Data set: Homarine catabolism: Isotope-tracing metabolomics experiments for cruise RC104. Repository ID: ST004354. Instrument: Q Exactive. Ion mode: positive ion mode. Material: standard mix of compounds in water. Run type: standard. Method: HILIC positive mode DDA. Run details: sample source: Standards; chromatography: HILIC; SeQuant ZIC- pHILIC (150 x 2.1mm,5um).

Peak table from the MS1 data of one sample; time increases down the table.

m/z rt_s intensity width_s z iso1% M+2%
232.114 1146 8.6e3 10 - - -
98.989 1146 8.3e3 18 - - -
129.102 1146 8.2e3 22 - - -
208.073 1147 1.3e4 20 - - -
117.102 1147 1.0e4 25 - - -
271.973 1147 9.8e3 14 - - -
105.074 1149 1.0e4 44 - - -
183.160 1149 9.5e3 54 - - -
256.975 1149 8.6e3 16 - - -
88.089 1149 8.4e3 8 - - -
158.154 1149 8.3e3 55 - - -
182.092 1150 3.1e4 208 - - -
241.154 1150 1.4e4 15 - - -
194.077 1150 1.2e4 9 - - -
648.884 1150 1.1e4 15 - - -
200.034 1150 1.1e4 27 - - -
102.055 1150 9.6e3 29 - - -
470.938 1150 9.4e3 10 - - -
89.060 1150 8.5e3 38 - - -
142.048 1152 1.8e4 8 - - -
394.006 1152 1.3e4 141 - - -
243.016 1152 1.2e4 101 - - -
257.153 1152 9.9e3 39 - - -
154.005 1152 9.9e3 24 - - -
286.985 1153 1.1e4 170 - - -
361.919 1153 8.5e3 24 - - -
95.086 1153 8.5e3 14 - - -
197.995 1153 8.2e3 10 - - -
127.017 1154 1.1e4 33 - - -
524.896 1154 1.0e4 46 - - -
268.977 1154 8.4e3 12 - - -
84.045 1154 8.0e3 11 - - -
358.201 1156 1.1e4 21 - - -
525.893 1156 9.6e3 31 - - -
123.065 1158 1.4e4 30 - - -
122.969 1158 1.1e4 23 - - -
186.054 1158 1.1e4 41 - - -
111.541 1158 1.0e4 22 - - -
101.053 1158 8.8e3 19 - - -
118.123 1158 8.2e3 31 - - -
136.971 1160 1.3e4 190 - - -
558.917 1160 1.3e4 309 - - -
138.969 1160 9.9e3 25 - - -
454.960 1160 9.4e3 24 - - -
748.832 1160 9.2e3 7 - - -
255.962 1160 7.9e3 11 - - -
115.060 1161 2.2e4 27 - - -
142.048 1161 1.9e4 16 - - -
225.037 1161 1.4e4 206 - - -
229.950 1161 9.8e3 30 - - -
194.077 1161 8.6e3 14 - - -
158.096 1161 8.0e3 16 - - -
216.005 1161 7.9e3 12 - - -
642.887 1161 7.9e3 11 - - -
143.154 1162 1.2e4 11 - - -
396.394 1162 8.0e3 16 - - -
142.123 1162 7.7e3 15 - - -
354.977 1164 1.2e4 127 - - -
289.984 1164 8.7e3 36 - - -
240.985 1164 8.7e3 18 - - -
470.938 1164 8.0e3 24 - - -
123.394 1165 1.9e4 42 - - -
144.102 1165 1.1e4 49 - - -
160.023 1165 9.6e3 10 - - -
236.953 1165 9.4e3 14 - - -
241.154 1167 1.1e4 162 - - -
98.989 1167 8.5e3 30 - - -
100.051 1167 8.2e3 21 - - -
201.021 1167 7.7e3 12 - - -
108.056 1168 2.1e4 87 - - -
161.050 1168 1.1e4 12 - - -
159.975 1168 1.1e4 20 - - -
219.047 1168 9.5e3 24 - - -
153.050 1168 9.0e3 11 - - -
186.185 1168 8.5e3 15 - - -
229.199 1168 8.5e3 13 - - -
77.039 1169 1.3e4 105 - - -
280.999 1169 1.2e4 123 - - -
269.974 1169 1.0e4 20 - - -
123.026 1169 9.9e3 20 - - -
237.001 1171 1.3e4 180 - - -
142.002 1172 1.9e4 88 - - -
91.029 1172 1.8e4 42 - - -
304.248 1172 1.2e4 87 - - -
319.114 1172 8.1e3 20 - - -
227.062 1174 8.6e3 30 - - -
415.981 1175 1.5e4 27 - - -
88.113 1175 8.2e3 20 - - -
125.107 1176 1.0e4 17 - - -
156.983 1177 3.1e4 33 - - -
512.894 1177 1.3e4 118 - - -
172.116 1177 9.7e3 38 - - -
390.939 1177 8.4e3 27 - - -
142.048 1179 2.2e4 23 - - -
224.055 1179 8.9e3 37 - - -
127.073 1180 3.0e4 123 - - -
308.990 1180 1.2e4 68 - - -
66.034 1180 1.2e4 48 - - -
154.005 1180 8.8e3 12 - - -
114.066 1181 1.2e4 23 - - -
